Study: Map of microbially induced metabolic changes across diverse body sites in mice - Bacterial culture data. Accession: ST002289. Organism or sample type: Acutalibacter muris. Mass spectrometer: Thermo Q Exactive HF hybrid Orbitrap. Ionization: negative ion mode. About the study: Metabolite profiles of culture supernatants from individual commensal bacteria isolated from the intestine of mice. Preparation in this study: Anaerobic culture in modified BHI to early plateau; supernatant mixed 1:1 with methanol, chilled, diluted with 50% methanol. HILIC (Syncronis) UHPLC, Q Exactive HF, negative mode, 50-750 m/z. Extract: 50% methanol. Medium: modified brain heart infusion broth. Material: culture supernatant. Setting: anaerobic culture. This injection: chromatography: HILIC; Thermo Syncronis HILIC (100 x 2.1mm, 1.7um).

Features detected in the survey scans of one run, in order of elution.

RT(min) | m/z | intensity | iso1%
5.76 | 342.935 | 4.2e4 | -
5.76 | 287.926 | 2.8e4 | -
5.76 | 245.915 | 2.8e4 | -
5.76 | 167.888 | 2.5e4 | -
5.76 | 224.906 | 2.3e4 | -
5.76 | 384.946 | 2.3e4 | -
5.76 | 308.983 | 2.3e4 | -
5.76 | 112.051 | 2.1e4 | -
5.76 | 230.959 | 2.0e4 | -
5.76 | 193.876 | 1.9e4 | -
5.76 | 237.884 | 1.9e4 | -
5.76 | 472.038 | 1.8e4 | -
5.76 | 204.050 | 1.7e4 | -
5.76 | 231.941 | 1.6e4 | -
5.76 | 267.090 | 1.5e4 | -
5.76 | 271.949 | 1.5e4 | -
5.76 | 159.040 | 1.1e4 | -
5.77 | 192.928 | 8.7e4 | -
5.77 | 144.959 | 7.9e4 | -
5.77 | 188.948 | 7.7e4 | -
5.77 | 305.098 | 2.1e4 | -
5.77 | 176.904 | 1.7e4 | -
5.77 | 313.959 | 1.2e4 | -
5.77 | 249.928 | 1.2e4 | -
5.78 | 87.024 | 5.9e4 | -
5.78 | 308.097 | 4.5e4 | -
5.78 | 230.942 | 2.6e4 | -
5.78 | 157.025 | 2.5e4 | -
5.78 | 256.058 | 1.2e4 | -
5.78 | 113.035 | 1.1e4 | -
5.79 | 362.134 | 2.3e4 | -
5.81 | 339.152 | 1.1e5 | 13
5.81 | 409.217 | 9.8e4 | 15
5.81 | 328.223 | 8.3e4 | 19
5.81 | 249.134 | 7.8e4 | 11
5.81 | 329.079 | 5.9e4 | 13
5.81 | 411.233 | 5.9e4 | 19
5.81 | 459.317 | 5.4e4 | -
5.81 | 317.170 | 4.0e4 | -
5.81 | 265.131 | 3.6e4 | -
5.81 | 355.027 | 3.6e4 | -
5.81 | 427.218 | 3.4e4 | 24
5.81 | 230.152 | 2.6e4 | -
5.81 | 261.108 | 2.6e4 | -
5.81 | 514.260 | 2.4e4 | -
5.81 | 371.089 | 2.4e4 | -
5.81 | 357.024 | 2.3e4 | -
5.81 | 373.090 | 2.1e4 | -
5.81 | 287.113 | 2.0e4 | -
5.81 | 270.145 | 1.8e4 | -
5.81 | 417.095 | 1.8e4 | -
5.81 | 311.139 | 1.8e4 | -
5.81 | 378.033 | 1.7e4 | -
5.81 | 515.236 | 1.5e4 | -
5.81 | 407.139 | 1.4e4 | -
5.81 | 269.149 | 1.4e4 | -
5.81 | 337.150 | 1.3e4 | -
5.81 | 375.085 | 1.3e4 | -
5.81 | 178.050 | 1.3e4 | -
5.81 | 267.128 | 1.1e4 | -
5.81 | 319.050 | 1.1e4 | -
5.82 | 314.171 | 7.3e4 | 17
5.82 | 145.941 | 1.7e4 | -
5.82 | 273.108 | 1.6e4 | -
5.82 | 407.066 | 1.6e4 | -
5.82 | 336.153 | 1.3e4 | -
5.83 | 163.060 | 1.1e5 | -
5.83 | 425.239 | 6.6e4 | 18
5.83 | 369.176 | 3.3e4 | -
5.83 | 375.139 | 1.7e4 | -
5.83 | 426.234 | 1.1e4 | -
5.84 | 217.082 | 4.3e4 | -
5.84 | 359.084 | 3.7e4 | -
5.84 | 438.111 | 3.2e4 | -
5.84 | 189.931 | 2.6e4 | -
5.84 | 401.095 | 1.9e4 | -
5.84 | 468.244 | 1.5e4 | -
5.84 | 239.899 | 1.4e4 | -
5.84 | 437.027 | 1.2e4 | -
5.85 | 86.993 | 5.9e4 | -
5.85 | 376.150 | 3.0e4 | -
5.85 | 328.186 | 3.0e4 | -
5.85 | 137.986 | 1.8e4 | -
5.85 | 158.045 | 1.2e4 | -
5.86 | 218.028 | 3.7e4 | -
5.86 | 133.015 | 2.6e4 | -
5.86 | 295.971 | 2.3e4 | -
5.86 | 238.057 | 1.8e4 | -
5.86 | 146.045 | 1.7e4 | -
5.86 | 151.038 | 1.5e4 | -
5.86 | 92.928 | 1.1e4 | -
5.87 | 189.051 | 3.8e4 | -
5.87 | 438.147 | 2.1e4 | -
5.87 | 364.126 | 2.0e4 | -
5.87 | 316.096 | 1.8e4 | -
5.87 | 404.144 | 1.5e4 | -
5.87 | 196.047 | 1.4e4 | -
5.87 | 392.142 | 1.3e4 | -
5.87 | 337.981 | 1.2e4 | -
5.89 | 257.113 | 8.2e4 | 12
